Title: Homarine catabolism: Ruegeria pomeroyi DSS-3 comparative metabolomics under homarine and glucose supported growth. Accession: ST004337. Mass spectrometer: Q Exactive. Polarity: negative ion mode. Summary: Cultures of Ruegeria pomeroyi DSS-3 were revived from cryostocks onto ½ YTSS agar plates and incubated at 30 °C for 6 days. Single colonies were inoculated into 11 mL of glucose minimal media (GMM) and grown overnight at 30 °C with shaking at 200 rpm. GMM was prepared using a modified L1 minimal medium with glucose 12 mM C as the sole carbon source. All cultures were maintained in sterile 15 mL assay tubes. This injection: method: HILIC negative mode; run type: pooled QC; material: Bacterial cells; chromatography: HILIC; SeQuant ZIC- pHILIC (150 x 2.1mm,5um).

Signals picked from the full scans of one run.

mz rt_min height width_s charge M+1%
190.0728 7.72 1.6e5 7 - -
90.0085 7.72 1.5e5 8 - -
187.0619 7.72 1.5e5 7 - -
160.0507 7.72 1.3e5 7 - -
216.0886 7.72 1.3e5 8 - -
133.0396 7.72 1.2e5 9 - -
161.0825 7.72 1.2e5 9 - -
191.0932 7.72 1.2e5 8 - -
201.0776 7.72 1.1e5 5 - -
173.0459 7.72 1.1e5 8 - -
165.0773 7.72 1.1e5 7 - -
213.0885 7.72 1.1e5 7 - -
127.0502 7.72 1.1e5 8 - -
113.0345 7.72 1.1e5 12 - -
135.0553 7.72 1.1e5 7 - -
184.0621 7.72 1.1e5 8 - -
158.0715 7.72 1.0e5 5 - -
185.0824 7.72 9.8e4 10 - -
84.0191 7.72 9.2e4 17 - -
164.0456 7.72 8.7e4 9 - -
116.0243 7.72 8.5e4 8 - -
139.0503 7.72 8.4e4 11 - -
150.0299 7.72 8.3e4 10 - -
138.0299 7.72 8.2e4 10 - -
117.0188 7.72 7.7e4 10 - -
98.0348 7.72 7.7e4 8 - -
228.0887 7.72 7.7e4 11 - -
140.0455 7.72 7.4e4 15 - -
210.0780 7.72 6.7e4 7 - -
72.9919 7.72 6.7e4 8 - -
94.0286 7.72 6.5e4 19 - -
87.0075 7.72 6.2e4 20 - -
112.0141 7.72 4.8e4 20 - -
123.8288 7.72 3.7e4 38 - -
61.0167 7.75 2.6e5 4 - -
78.9656 7.75 1.7e5 106 - -
162.0777 7.75 9.3e4 13 - -
137.0346 7.75 8.1e4 11 - -
183.0669 7.75 7.6e4 8 - -
119.0603 7.75 7.4e4 15 - -
61.9980 7.77 1.1e5 24 - -
93.0082 7.77 1.1e5 9 - -
126.0298 7.77 7.0e4 14 - -
292.0047 7.77 6.8e4 35 - -
122.0844 7.77 5.7e4 15 - -
290.0069 7.77 5.6e4 31 - -
156.0557 7.77 5.2e4 13 - -
68.0130 7.78 3.9e5 8 - -
111.0552 7.78 2.3e5 7 - -
138.0662 7.78 1.7e5 8 - -
67.0289 7.78 1.4e5 8 - -
224.7624 7.78 1.2e5 41 - -
96.0554 7.78 1.1e5 7 - -
69.0082 7.78 1.0e5 15 - -
206.1009 7.78 6.4e4 7 - -
135.0302 7.78 5.9e4 7 - -
142.0401 7.78 4.7e4 7 - -
301.6831 7.80 3.5e5 44 - -
96.9836 7.80 1.7e5 76 - -
306.6782 7.80 6.9e4 40 - -
358.8733 7.81 2.3e5 24 - -
184.8222 7.81 2.2e5 28 - -
178.8434 7.81 1.8e5 20 - -
176.9040 7.81 1.7e5 29 - -
76.0109 7.81 4.5e4 27 - -
256.8859 7.81 3.7e4 16 - -
160.8421 7.83 1.3e5 10 - -
360.8714 7.83 8.4e4 24 - -
87.0076 7.83 5.5e4 5 - -
194.9053 7.83 4.3e4 5 - -
305.6792 7.84 2.6e5 41 - -
180.8263 7.84 2.5e5 24 - -
184.0851 7.84 6.3e4 19 - -
182.8242 7.86 4.0e5 33 - -
356.8754 7.86 1.8e5 23 - -
267.0735 7.86 1.4e5 15 - -
169.8488 7.86 1.1e5 48 - -
216.8977 7.86 1.1e5 26 - -
354.8774 7.86 8.6e4 24 - -
167.8508 7.86 6.6e4 49 - -
253.8836 7.88 2.3e5 39 - -
180.8414 7.88 1.6e5 20 - -
220.7664 7.88 8.1e4 43 - -
61.0367 7.88 5.4e4 21 - -
61.1153 7.89 2.0e5 34 - -
174.9060 7.89 1.6e5 27 - -
226.9216 7.89 5.9e4 42 - -
218.8956 7.91 2.2e5 25 - -
61.0171 7.91 1.4e5 7 - -
162.8401 7.92 5.9e4 16 - -
281.2486 7.92 4.6e4 9 - -
304.6803 7.94 9.8e4 33 - -
213.0880 7.94 7.6e4 7 - -
82.0479 7.94 6.5e4 37 - -
190.0729 7.94 5.8e4 5 - -
80.0106 7.96 6.7e4 49 - -
158.8442 7.96 5.8e4 16 - -
255.8814 7.97 2.5e5 36 - -
256.8789 7.97 1.7e5 35 - -
91.0208 7.97 1.4e5 72 - -
374.8684 7.97 9.9e4 19 - -
376.8665 7.97 6.5e4 20 - -
146.0350 7.97 4.7e4 9 - -
220.8936 7.99 1.2e5 24 - -
61.0260 7.99 5.8e4 38 - -
358.8560 7.99 3.9e4 9 - -
336.3273 8.01 5.5e4 21 - -
123.7834 8.01 4.1e4 50 - -
65.9973 8.04 3.1e5 5 - -
110.0348 8.04 2.9e5 4 - -
66.0085 8.04 2.6e5 7 - -
131.0353 8.04 2.5e5 10 - -
133.0509 8.04 2.3e5 4 - -
107.0239 8.04 2.1e5 9 - -
124.0505 8.04 2.0e5 9 - -
222.7644 8.04 1.9e5 37 - -
114.0185 8.04 1.3e5 6 - -
111.0188 8.04 9.7e4 15 - -
69.0082 8.04 9.0e4 28 - -
76.9868 8.04 7.4e4 8 - -
302.6824 8.04 7.2e4 40 - -
138.0299 8.04 6.9e4 8 - -
118.0399 8.06 2.6e5 5 - -
171.0668 8.06 2.4e5 5 - -
134.0714 8.06 1.3e5 12 - -
214.0801 8.06 1.3e5 84 - -
98.0235 8.06 1.3e5 40 - -
61.9981 8.06 1.1e5 34 - -
123.8294 8.06 4.7e4 15 - -
307.6776 8.07 9.0e4 15 - -
82.0479 8.07 6.8e4 20 - -
77.9684 8.09 1.8e5 91 - -
61.0359 8.09 1.1e5 17 - -
63.9993 8.09 9.1e4 11 - -
117.0910 8.09 6.4e4 14 - -
135.0666 8.12 4.0e5 7 - -
150.0664 8.12 4.0e5 4 - -
198.0780 8.12 4.0e5 6 - -
162.0665 8.12 3.9e5 5 - -
136.0506 8.12 3.8e5 4 - -
90.0085 8.12 3.5e5 7 - -
144.0557 8.12 3.4e5 5 - -
189.0775 8.12 3.4e5 6 - -
173.0825 8.12 3.3e5 8 - -
119.0239 8.12 2.8e5 5 - -
187.0619 8.12 2.6e5 5 - -
213.0886 8.12 2.5e5 5 - -
177.0774 8.12 2.3e5 9 - -
160.0507 8.12 2.3e5 6 - -
184.0622 8.12 2.2e5 9 - -
161.0459 8.12 2.1e5 7 - -
121.0396 8.12 2.0e5 8 - -
116.0242 8.12 2.0e5 8 - -
108.0555 8.12 1.9e5 6 - -
173.0461 8.12 1.6e5 8 - -
161.0825 8.12 1.5e5 6 - -
135.0554 8.12 1.5e5 4 - -
191.0933 8.12 1.3e5 5 - -
188.0928 8.12 1.1e5 7 - -
94.0286 8.12 1.0e5 9 - -
117.0184 8.12 7.4e4 12 - -
115.0057 8.12 5.3e4 7 - -
61.0165 8.15 3.0e5 6 - -
473.2826 8.15 6.3e4 19 - -
61.0007 8.17 3.0e5 54 - -
226.9229 8.17 4.6e4 50 - -
115.0389 8.20 4.9e4 6 - -
168.0493 8.22 8.0e4 90 - -
314.8490 8.22 7.4e4 17 - -
154.0864 8.22 5.5e4 22 - -
61.0259 8.22 5.0e4 9 - -
408.8388 8.24 1.8e5 17 - -
299.6851 8.24 1.3e5 43 - -
488.8143 8.24 5.1e4 12 - -
87.0188 8.25 4.1e4 11 - -
221.1542 8.25 3.8e4 9 - -
410.8365 8.27 2.0e5 18 1 29
312.8510 8.27 6.1e4 15 - -
392.8261 8.27 4.8e4 10 - -
100.9844 8.30 1.0e5 46 - -
65.0132 8.32 3.4e5 5 - -
292.1920 8.32 4.2e4 8 - -
61.0167 8.35 2.4e5 16 - -
174.9540 8.35 1.5e5 15 - -
134.9721 8.35 5.8e4 20 - -
90.0086 8.37 1.5e5 5 - -
133.0397 8.37 1.1e5 14 - -
158.0715 8.37 7.0e4 10 - -
164.0821 8.37 5.3e4 22 - -
332.8838 8.37 5.0e4 7 - -
194.9393 8.38 1.4e5 22 - -
292.8916 8.38 1.1e5 17 - -
170.9961 8.38 5.2e4 8 - -
310.9021 8.40 2.0e5 14 - -
173.9567 8.40 2.0e5 18 1 17
257.7336 8.40 9.3e4 6 - -
155.9460 8.40 8.3e4 15 - -
146.0350 8.40 7.4e4 32 - -
259.7315 8.40 5.9e4 9 - -
156.9432 8.40 5.5e4 12 - -
61.0009 8.41 2.0e5 9 - -
102.0549 8.41 1.5e5 154 - -
128.0091 8.41 1.0e5 19 - -
89.0132 8.41 7.7e4 14 - -
119.0604 8.41 7.5e4 11 - -
313.9310 8.41 5.7e4 13 - -
193.0724 8.41 4.4e4 7 - -
235.9534 8.43 8.0e4 18 - -
123.9009 8.43 7.0e4 21 - -
233.9240 8.43 6.5e4 18 - -
61.0041 8.43 3.7e4 6 - -
213.7834 8.45 8.5e4 8 - -
116.0243 8.45 7.4e4 12 - -
178.8146 8.45 6.8e4 6 - -
230.9162 8.45 6.4e4 10 - -
87.0075 8.45 5.6e4 12 - -
210.0781 8.45 5.3e4 10 - -
76.0028 8.45 5.3e4 10 - -
136.8765 8.45 5.0e4 11 - -
163.0617 8.46 4.0e5 4 - -
136.0506 8.46 3.9e5 5 - -
157.0511 8.46 3.9e5 4 - -
130.0400 8.46 3.2e5 6 - -
175.0618 8.46 3.2e5 5 - -
147.0666 8.46 3.1e5 4 - -
68.0130 8.46 3.1e5 6 - -
171.0668 8.46 3.1e5 8 - -
122.0349 8.46 3.0e5 4 - -
135.0666 8.46 2.8e5 4 - -
150.0664 8.46 2.7e5 8 - -
179.0567 8.46 2.7e5 10 - -
159.0668 8.46 2.5e5 14 - -
200.0938 8.46 2.3e5 4 - -
173.0825 8.46 2.3e5 4 - -
110.0348 8.46 2.2e5 17 - -
96.9589 8.46 2.1e5 14 - -
186.0778 8.46 2.1e5 5 - -
124.0505 8.46 2.1e5 5 - -
95.0239 8.46 2.0e5 4 - -
172.0621 8.46 2.0e5 4 - -
138.0662 8.46 1.9e5 7 - -
116.9274 8.46 1.9e5 15 - -
162.0665 8.46 1.8e5 11 - -
108.0191 8.46 1.7e5 7 - -
202.0729 8.46 1.6e5 4 - -
189.0774 8.46 1.6e5 4 - -
198.0780 8.46 1.6e5 4 - -
177.0774 8.46 1.6e5 12 - -
149.0459 8.46 1.4e5 6 - -
216.0886 8.46 1.4e5 4 - -
144.0557 8.46 1.4e5 11 - -
160.0620 8.46 1.3e5 15 - -
119.0239 8.46 1.3e5 5 - -
160.0507 8.46 1.2e5 5 - -
125.0345 8.46 1.2e5 5 - -
67.0289 8.46 1.1e5 18 - -
111.0188 8.46 1.0e5 8 - -
190.0728 8.46 1.0e5 11 - -
164.0457 8.46 1.0e5 6 - -
90.9701 8.46 9.8e4 9 - -
191.0932 8.46 9.5e4 4 - -
96.0555 8.46 9.3e4 20 - -
201.0774 8.46 9.2e4 5 - -
152.0456 8.46 8.9e4 11 - -
185.0827 8.46 8.9e4 10 - -
174.0776 8.46 8.8e4 11 - -
88.9868 8.46 8.5e4 8 - -
166.0613 8.46 8.2e4 5 - -
151.0616 8.46 8.0e4 11 - -
113.0345 8.46 7.8e4 21 - -
72.9918 8.46 7.6e4 11 - -
370.8690 8.46 7.4e4 9 - -
139.0504 8.46 7.1e4 11 - -
94.0286 8.46 6.3e4 12 - -
191.0568 8.46 6.3e4 10 - -
204.0887 8.46 6.3e4 5 - -
137.0458 8.46 6.2e4 11 - -
135.0302 8.46 6.1e4 11 - -
237.0891 8.46 6.0e4 7 - -
150.0299 8.46 6.0e4 12 - -
98.0347 8.46 5.4e4 6 - -
188.0571 8.46 5.0e4 8 - -
117.0183 8.46 4.1e4 6 - -
115.0024 8.46 3.7e4 11 - -
96.9685 8.48 3.7e5 5 - -
194.9053 8.48 1.1e5 20 - -
161.0824 8.48 9.0e4 15 - -
76.9868 8.48 7.9e4 16 - -
173.0460 8.48 7.1e4 7 - -
127.0502 8.48 6.6e4 40 - -
268.9016 8.48 6.2e4 8 - -
215.7811 8.48 5.9e4 8 - -
138.0299 8.48 5.4e4 13 - -
61.0256 8.48 5.0e4 8 - -
211.7859 8.48 4.5e4 8 - -
61.0267 8.48 4.3e4 8 - -
242.0786 8.48 3.8e4 13 - -
364.8891 8.49 1.6e5 10 - -
72.0079 8.49 4.7e4 13 - -
138.8743 8.49 4.3e4 12 - -
366.8863 8.51 6.8e4 12 - -
61.0166 8.56 2.0e5 4 - -
84.0191 8.57 7.4e4 16 - -
163.0617 8.59 2.9e5 9 - -
147.0667 8.59 2.2e5 8 - -
135.0666 8.59 1.7e5 5 - -
136.8906 8.59 1.4e5 84 - -
149.0458 8.59 1.2e5 8 - -
161.0457 8.59 1.1e5 5 - -
187.0617 8.59 8.9e4 15 - -
126.0297 8.59 5.7e4 15 - -
110.0236 8.59 4.7e4 11 - -
203.0933 8.59 4.4e4 6 - -
72.9918 8.59 3.7e4 6 - -
61.9981 8.61 7.2e4 9 - -
94.0286 8.61 4.9e4 10 - -
132.0192 8.61 4.1e4 7 - -
132.0293 8.61 3.9e4 9 - -
162.0777 8.62 7.6e4 10 - -
116.0705 8.64 6.7e4 18 - -
334.1258 8.64 5.6e4 12 - -
170.8324 8.65 1.0e5 31 - -
151.0252 8.67 1.0e5 21 - -
61.0167 8.68 1.4e5 11 - -
124.1208 8.68 1.4e5 21 - -
214.0805 8.68 1.0e5 21 - -
74.9606 8.68 5.6e4 26 - -
172.8297 8.70 4.9e4 34 - -
191.0126 8.72 5.5e4 11 - -
134.8936 8.73 3.9e5 15 - -
93.0082 8.73 1.2e5 15 - -
140.0455 8.73 7.3e4 30 - -
123.0665 8.73 5.5e4 12 - -
173.8280 8.73 5.3e4 39 - -
139.0502 8.73 5.2e4 9 - -
209.9391 8.73 3.9e4 11 - -
98.9478 8.75 2.9e5 24 - -
136.0119 8.75 9.8e4 14 - -
168.8355 8.75 5.7e4 30 - -
189.0155 8.76 1.2e5 15 - -
170.9960 8.76 4.9e4 41 - -
304.9335 8.78 5.1e4 15 - -
132.8668 8.80 2.5e5 24 - -
329.1526 8.80 6.4e4 20 - -
154.0419 8.80 5.9e4 14 - -
306.9308 8.81 5.9e4 14 - -
132.9533 8.83 2.7e5 27 - -
293.1145 8.83 1.5e5 18 - -
330.1657 8.83 5.5e4 20 - -
164.0344 8.83 4.7e4 26 - -
328.1685 8.84 1.3e5 21 - -
242.1034 8.84 8.3e4 22 - -
260.1333 8.86 7.0e4 28 - -
116.0342 8.86 5.6e4 64 - -
273.1013 8.86 5.1e4 11 - -
148.0619 8.86 4.0e4 27 - -
134.8936 8.87 3.4e5 71 - -
110.0348 8.87 1.4e5 7 - -
152.8828 8.87 5.7e4 16 - -
212.9353 8.87 4.3e4 28 - -
128.9980 8.89 1.6e5 13 - -
188.0922 8.89 1.5e5 18 - -
100.9449 8.89 9.1e4 17 - -
135.8937 8.89 5.2e4 52 - -
225.0256 8.90 1.1e5 22 - -
223.0285 8.90 1.0e5 29 - -
150.8857 8.90 5.2e4 31 - -
238.1276 8.90 5.0e4 23 - -
138.0298 8.90 4.8e4 28 - -
314.9054 8.92 1.8e5 64 - -
313.9083 8.92 1.1e5 28 - -
72.0079 8.92 3.9e4 14 - -
210.9376 8.93 7.2e4 23 - -
171.0667 8.95 4.0e5 4 - -
66.0085 8.95 3.9e5 4 - -
131.0353 8.95 3.8e5 4 - -
118.0399 8.95 3.4e5 4 - -
175.0617 8.95 2.8e5 4 - -
147.0666 8.95 2.6e5 4 - -
134.8640 8.95 2.5e5 86 - -
135.0665 8.95 1.9e5 6 - -
173.0823 8.95 1.9e5 4 - -
189.0772 8.95 1.7e5 4 - -
200.0936 8.95 1.7e5 4 - -
198.0780 8.95 1.7e5 4 - -
202.0728 8.95 1.7e5 7 - -
172.0620 8.95 1.6e5 6 - -
61.0165 8.95 1.6e5 4 - -
364.8895 8.95 1.4e5 4 - -
108.0191 8.95 1.3e5 7 - -
136.8619 8.95 1.2e5 21 - -
184.0619 8.95 1.0e5 8 - -
190.0728 8.95 9.6e4 6 - -
156.9956 8.95 8.2e4 20 - -
201.0773 8.95 7.5e4 27 - -
166.0613 8.95 6.5e4 8 - -
191.0933 8.95 6.0e4 14 - -
126.0297 8.95 5.9e4 8 - -
62.9841 8.95 5.4e4 10 - -
174.9539 8.95 5.2e4 20 - -
